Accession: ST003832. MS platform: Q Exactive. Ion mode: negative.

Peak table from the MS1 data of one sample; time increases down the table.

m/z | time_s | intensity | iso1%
351.022 | 479 | 1.3e5 | -
238.979 | 479 | 1.0e5 | -
443.015 | 479 | 9.6e4 | -
191.090 | 479 | 9.2e4 | -
272.042 | 479 | 8.7e4 | -
261.942 | 479 | 8.6e4 | -
360.039 | 479 | 8.3e4 | -
313.005 | 479 | 8.2e4 | -
386.035 | 479 | 7.5e4 | -
86.001 | 479 | 6.3e4 | -
390.983 | 479 | 5.8e4 | -
118.023 | 479 | 5.8e4 | -
461.025 | 479 | 5.4e4 | -
250.046 | 479 | 5.1e4 | -
293.998 | 479 | 4.7e4 | -
380.037 | 479 | 4.6e4 | -
320.053 | 479 | 4.4e4 | -
236.042 | 479 | 4.3e4 | -
369.032 | 479 | 4.3e4 | -
147.078 | 479 | 4.2e4 | -
405.030 | 480 | 1.8e5 | -
423.042 | 480 | 1.6e5 | -
202.036 | 480 | 1.6e5 | -
129.031 | 480 | 1.4e5 | -
428.058 | 480 | 1.3e5 | -
191.011 | 480 | 1.3e5 | -
361.040 | 480 | 8.3e4 | -
425.039 | 480 | 8.0e4 | -
126.020 | 480 | 6.0e4 | -
254.698 | 480 | 5.3e4 | -
339.047 | 480 | 4.6e4 | -
425.075 | 482 | 5.7e4 | -
83.014 | 482 | 5.2e5 | -
88.988 | 482 | 2.0e5 | -
111.020 | 482 | 1.6e5 | -
303.037 | 482 | 1.6e5 | -
406.994 | 482 | 1.6e5 | -
335.027 | 482 | 1.2e5 | -
208.047 | 482 | 8.2e4 | -
100.986 | 482 | 7.1e4 | -
384.098 | 482 | 6.0e4 | -
368.048 | 482 | 5.9e4 | -
382.036 | 482 | 5.6e4 | -
318.052 | 482 | 5.4e4 | -
370.013 | 482 | 4.7e4 | -
317.052 | 482 | 4.7e4 | -
389.056 | 483 | 1.7e5 | -
388.034 | 483 | 1.3e5 | -
425.004 | 483 | 1.1e5 | -
388.983 | 483 | 5.2e4 | -
406.032 | 483 | 5.1e4 | -
336.075 | 483 | 4.6e4 | -
287.022 | 483 | 3.7e5 | 11
210.034 | 483 | 3.5e5 | -
319.048 | 483 | 3.1e5 | -
164.039 | 483 | 2.9e5 | -
162.041 | 483 | 2.5e5 | -
350.074 | 483 | 1.8e5 | -
361.023 | 483 | 1.6e5 | -
399.043 | 483 | 1.5e5 | -
250.987 | 483 | 1.2e5 | -
170.994 | 483 | 1.2e5 | -
325.019 | 483 | 1.2e5 | 32
420.072 | 483 | 1.1e5 | -
81.046 | 483 | 8.9e4 | -
378.037 | 483 | 8.4e4 | -
389.018 | 483 | 8.1e4 | -
116.007 | 483 | 7.8e4 | -
288.056 | 483 | 7.4e4 | -
417.949 | 483 | 6.6e4 | -
495.081 | 483 | 6.4e4 | -
281.029 | 483 | 5.9e4 | -
366.040 | 483 | 5.6e4 | -
267.072 | 483 | 5.5e4 | -
354.016 | 483 | 5.0e4 | -
346.060 | 483 | 4.9e4 | -
141.031 | 483 | 4.8e4 | -
421.025 | 483 | 4.6e4 | -
404.559 | 483 | 4.5e4 | -
387.038 | 485 | 6.4e4 | -
380.053 | 485 | 5.4e5 | -
277.038 | 485 | 4.6e5 | -
261.026 | 485 | 4.4e5 | -
378.049 | 485 | 4.1e5 | 14
127.999 | 485 | 4.0e5 | -
379.034 | 485 | 3.8e5 | -
369.008 | 485 | 3.7e5 | -
207.015 | 485 | 3.4e5 | -
204.016 | 485 | 3.0e5 | -
170.053 | 485 | 2.9e5 | -
808.124 | 485 | 2.8e5 | 31
372.027 | 485 | 2.5e5 | -
204.999 | 485 | 2.3e5 | -
433.081 | 485 | 2.2e5 | 15
353.038 | 485 | 1.8e5 | 20
100.988 | 485 | 1.7e5 | -
118.999 | 485 | 1.6e5 | -
217.017 | 485 | 1.6e5 | -
338.045 | 485 | 1.4e5 | -
244.058 | 485 | 1.4e5 | -
